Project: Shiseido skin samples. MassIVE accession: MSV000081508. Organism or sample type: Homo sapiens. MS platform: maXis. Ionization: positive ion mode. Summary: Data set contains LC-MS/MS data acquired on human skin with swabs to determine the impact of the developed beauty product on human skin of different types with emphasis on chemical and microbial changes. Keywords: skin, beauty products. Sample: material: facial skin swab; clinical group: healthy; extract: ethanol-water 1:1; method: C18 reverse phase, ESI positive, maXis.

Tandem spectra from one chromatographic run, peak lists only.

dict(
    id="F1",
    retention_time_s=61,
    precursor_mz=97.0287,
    data=[(79.0024, 100), (84.0618, 20)]
)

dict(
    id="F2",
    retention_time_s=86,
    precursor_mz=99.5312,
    data=[(79.0159, 30), (82.0244, 51), (90.5244, 100), (90.6349, 16), (90.8485, 6), (99.5291, 17)]
)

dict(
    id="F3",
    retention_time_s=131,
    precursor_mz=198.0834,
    data=[(100.9864, 1), (117.0360, 1), (132.0412, 2), (133.1001, 1), (141.0487, 2), (145.0196, 1), (145.0509, 1), (147.0446, 1), (150.1009, 2), (154.0570, 9), (155.0578, 1), (156.9604, 1), (157.0164, 1), (163.0304, 2), (174.9820, 3), (175.0279, 4), (176.0715, 20), (176.9833, 1), (181.0438, 1), (185.0302, 1), (186.1090, 1), (192.9969, 1), (194.9179, 1), (194.9999, 1), (198.0836, 100)]
)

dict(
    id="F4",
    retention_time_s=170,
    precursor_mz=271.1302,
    data=[(122.0586, 14), (137.0558, 14), (163.9636, 6), (178.0220, 10), (183.0881, 18), (189.0485, 10), (191.1433, 9), (196.0825, 16), (198.9269, 12), (201.0399, 13), (207.0547, 10), (215.8950, 14), (216.9447, 24), (217.9387, 15), (226.0033, 11), (227.1064, 13), (233.0749, 11), (233.9661, 9), (234.9512, 100), (235.9509, 19), (236.9503, 16), (243.9084, 13), (248.9405, 13), (249.1177, 32), (250.9427, 10), (252.9019, 10), (252.9664, 22), (253.0084, 7), (253.9147, 9), (254.9306, 4), (254.9576, 8), (259.0815, 11), (260.9183, 15), (271.1287, 90)]
)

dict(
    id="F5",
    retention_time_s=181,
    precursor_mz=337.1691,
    data=[(89.0598, 8), (153.0467, 1), (174.0716, 1), (175.0957, 2), (177.1110, 2), (181.0540, 2), (188.1016, 4), (189.0435, 4), (196.0872, 3), (197.0887, 2), (205.1595, 2), (207.0528, 4), (210.1153, 2), (218.1025, 4), (219.0927, 1), (227.1026, 3), (233.0661, 6), (234.0741, 2), (243.1676, 1), (259.0852, 2), (262.1312, 1), (267.1101, 1), (272.8872, 2), (277.0941, 4), (284.1420, 1), (293.1454, 3), (294.1420, 1), (307.1696, 1), (315.1563, 10), (315.6586, 3), (318.9122, 2), (321.1194, 4), (329.1913, 5), (329.6941, 3), (335.2470, 1), (337.1704, 100)]
)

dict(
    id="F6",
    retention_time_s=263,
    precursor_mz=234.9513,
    data=[(100.9907, 31), (104.0278, 4), (115.0901, 7), (134.9459, 29), (138.8598, 7), (163.0540, 22), (180.9268, 19), (186.2129, 7), (198.9306, 36), (202.9592, 7), (215.9556, 21), (216.9434, 100)]
)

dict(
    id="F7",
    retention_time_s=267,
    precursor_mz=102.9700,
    data=[(78.9470, 17), (84.9581, 100), (88.0220, 14), (97.0301, 16), (102.9712, 10)]
)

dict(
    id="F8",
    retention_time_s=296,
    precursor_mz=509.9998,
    data=[(103.0802, 10), (131.0680, 9), (139.0758, 8), (140.0926, 15), (147.1045, 19), (158.0885, 8), (161.1319, 8), (168.1070, 7), (177.1087, 11), (182.1198, 10), (202.1178, 8), (319.9400, 9), (339.9378, 8), (378.3779, 9), (383.8562, 8), (420.6840, 10), (421.7873, 8), (432.8542, 8), (433.9620, 8), (441.5165, 8), (450.4832, 8), (456.8463, 7), (460.5082, 9), (460.7552, 7), (478.1253, 8), (489.9827, 9), (491.2657, 11), (498.4951, 35), (498.9969, 9), (506.8071, 13), (507.3017, 25), (507.5001, 100), (507.8063, 13), (507.9579, 18), (508.0013, 17), (508.4849, 8)]
)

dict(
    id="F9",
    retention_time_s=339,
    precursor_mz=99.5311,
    data=[(79.0180, 24), (86.9982, 19), (88.0226, 75), (92.0491, 2), (97.0299, 100)]
)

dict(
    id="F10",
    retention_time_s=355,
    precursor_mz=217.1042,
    data=[(92.9684, 2), (121.9156, 2), (194.7970, 2), (198.1115, 3), (209.9575, 8), (217.1031, 100)]
)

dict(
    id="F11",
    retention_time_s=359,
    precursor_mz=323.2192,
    data=[(99.0833, 10), (196.9298, 2), (198.9041, 7), (199.0089, 2), (205.0391, 7), (212.8620, 6), (246.0971, 2), (266.3077, 2), (277.0906, 24), (293.2248, 2), (295.0636, 6), (309.8965, 10), (320.9745, 5), (321.2357, 5), (323.2171, 100)]
)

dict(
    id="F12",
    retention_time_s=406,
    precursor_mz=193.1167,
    data=[(93.0640, 8), (103.0876, 34), (105.0347, 34), (131.0041, 43), (135.1165, 35), (139.1176, 31), (149.0116, 64), (149.1378, 30), (151.0639, 29), (167.0174, 46), (169.0248, 37), (174.9734, 26), (176.9837, 34), (193.1177, 100)]
)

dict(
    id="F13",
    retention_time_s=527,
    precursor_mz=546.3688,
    data=[(89.0620, 28), (199.0938, 14), (223.2018, 13), (284.8132, 31), (342.9246, 14), (380.8618, 8), (393.0803, 18), (404.9807, 12), (412.1065, 13), (422.7926, 9), (463.2663, 14), (480.7420, 14), (482.7532, 14), (484.7648, 12), (496.7679, 14), (498.8116, 14), (502.7675, 14), (503.8477, 16), (525.2759, 15), (544.3939, 11), (546.3732, 100)]
)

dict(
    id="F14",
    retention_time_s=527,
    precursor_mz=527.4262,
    data=[(96.9237, 3), (110.0989, 18), (131.9784, 3), (158.1969, 3), (191.9063, 12), (193.1143, 12), (227.1965, 12), (248.8613, 13), (273.8228, 3), (307.1447, 10), (328.1156, 3), (338.0742, 3), (341.1804, 8), (351.3081, 10), (360.0524, 11), (368.8449, 6), (397.2595, 13), (422.8031, 13), (428.9363, 10), (438.8366, 10), (451.9878, 3), (462.7522, 5), (481.3340, 11), (496.8185, 4), (508.2764, 5), (524.3661, 35), (524.8632, 46), (524.9731, 4), (525.3625, 30), (525.8484, 14), (527.4281, 100)]
)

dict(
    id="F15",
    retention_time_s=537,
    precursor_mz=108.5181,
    data=[(93.7982, 100)]
)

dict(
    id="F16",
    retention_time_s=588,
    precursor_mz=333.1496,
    data=[(122.1109, 4), (124.0915, 4), (169.0194, 4), (174.2035, 4), (181.2289, 4), (203.2122, 4), (222.9068, 15), (293.9999, 4), (294.1620, 17), (329.8696, 6), (331.2088, 16), (333.1483, 100)]
)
